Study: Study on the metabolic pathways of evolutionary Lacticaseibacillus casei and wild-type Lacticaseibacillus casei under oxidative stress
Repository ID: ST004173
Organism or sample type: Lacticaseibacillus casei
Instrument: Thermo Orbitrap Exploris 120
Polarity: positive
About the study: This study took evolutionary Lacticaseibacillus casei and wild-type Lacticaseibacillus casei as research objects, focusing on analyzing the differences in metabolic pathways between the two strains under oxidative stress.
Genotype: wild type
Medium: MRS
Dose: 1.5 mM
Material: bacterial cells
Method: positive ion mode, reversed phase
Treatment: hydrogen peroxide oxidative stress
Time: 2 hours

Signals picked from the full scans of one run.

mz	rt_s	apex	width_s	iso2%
251.114	41	3.6e6	2	-
380.677	41	3.4e6	2	-
145.061	41	3.2e6	2	-
285.167	41	2.6e6	1	-
204.087	41	2.1e6	6	-
263.087	41	4.9e6	3	-
277.103	41	4.9e6	2	-
155.592	41	2.5e6	2	-
291.907	41	2.1e6	3	-
332.967	41	2.0e6	3	-
126.066	41	2.0e6	2	-
373.669	41	1.9e6	2	-
349.136	41	1.9e6	4	-
100.076	41	1.2e7	9	-
260.197	41	1.1e7	2	-
272.135	41	1.0e7	1	-
319.161	41	9.9e6	2	-
263.106	41	8.7e6	2	-
189.087	41	7.7e6	2	-
74.097	41	4.5e6	1	-
101.060	41	4.3e6	1	-
131.118	41	3.6e6	1	-
339.127	41	2.5e6	1	-
325.044	41	2.1e6	1	-
298.101	41	2.0e6	1	-
112.076	41	1.8e6	1	-
100.592	41	1.2e7	1	-
275.135	41	1.1e7	2	-
130.602	41	1.1e7	2	-
135.084	41	9.2e6	1	-
269.161	41	8.9e6	2	-
318.130	41	7.3e6	2	-
209.092	41	6.2e6	1	-
306.130	41	5.4e6	2	-
232.129	41	5.3e6	2	-
498.231	41	5.3e6	2	-
272.172	41	5.2e6	2	-
278.135	41	3.5e6	3	-
254.087	41	3.4e6	1	-
216.098	41	3.2e6	2	-
366.667	41	3.1e6	2	-
146.081	41	2.9e6	3	-
320.109	41	2.5e6	1	-
195.616	41	2.3e6	1	-
123.594	41	2.1e6	1	-
339.648	41	2.0e6	1	-
436.715	42	1.2e7	2	-
238.618	42	1.1e7	1	-
400.231	42	1.1e7	2	-
112.051	42	1.0e7	2	-
375.151	42	1.0e7	2	-
416.196	42	9.9e6	2	-
248.124	42	7.7e6	3	-
212.105	42	6.7e6	2	-
128.071	42	6.6e6	2	-
310.154	42	6.3e6	1	-
408.234	42	5.6e6	2	-
329.193	42	4.9e6	2	-
144.102	42	4.9e6	2	-
476.229	42	4.1e6	1	-
373.925	42	3.6e6	1	-
305.146	42	3.5e6	2	-
178.107	42	3.1e6	1	-
167.093	42	2.2e6	2	-
388.662	42	2.2e6	2	-
361.208	42	2.2e6	3	-
272.640	42	1.4e7	2	-
242.150	42	1.4e7	2	-
373.172	42	1.1e7	2	-
262.104	42	9.7e6	2	-
174.118	42	7.2e6	2	-
363.151	42	7.2e6	2	-
462.183	42	7.1e6	2	-
216.626	42	6.6e6	2	-
328.174	42	6.3e6	2	-
315.167	42	6.1e6	2	-
303.203	42	5.8e6	2	-
84.081	42	5.8e6	3	-
205.118	42	5.5e6	2	-
333.141	42	5.3e6	2	-
260.124	42	5.3e6	3	-
404.178	42	4.9e6	2	-
464.728	42	4.9e6	2	-
432.173	42	4.4e6	2	-
331.209	42	4.4e6	2	-
86.096	42	4.3e6	3	-
194.631	42	4.1e6	1	-
187.624	42	4.1e6	2	-
202.623	42	4.0e6	2	-
491.757	42	3.7e6	1	-
143.082	42	3.6e6	2	-
111.055	42	3.5e6	2	-
181.108	42	3.4e6	2	-
334.125	42	3.4e6	2	-
375.223	42	3.1e6	2	-
409.188	42	3.1e6	2	-
364.135	42	2.8e6	2	-
238.639	42	2.8e6	1	-
460.702	42	2.8e6	2	-
252.145	42	2.7e6	2	-
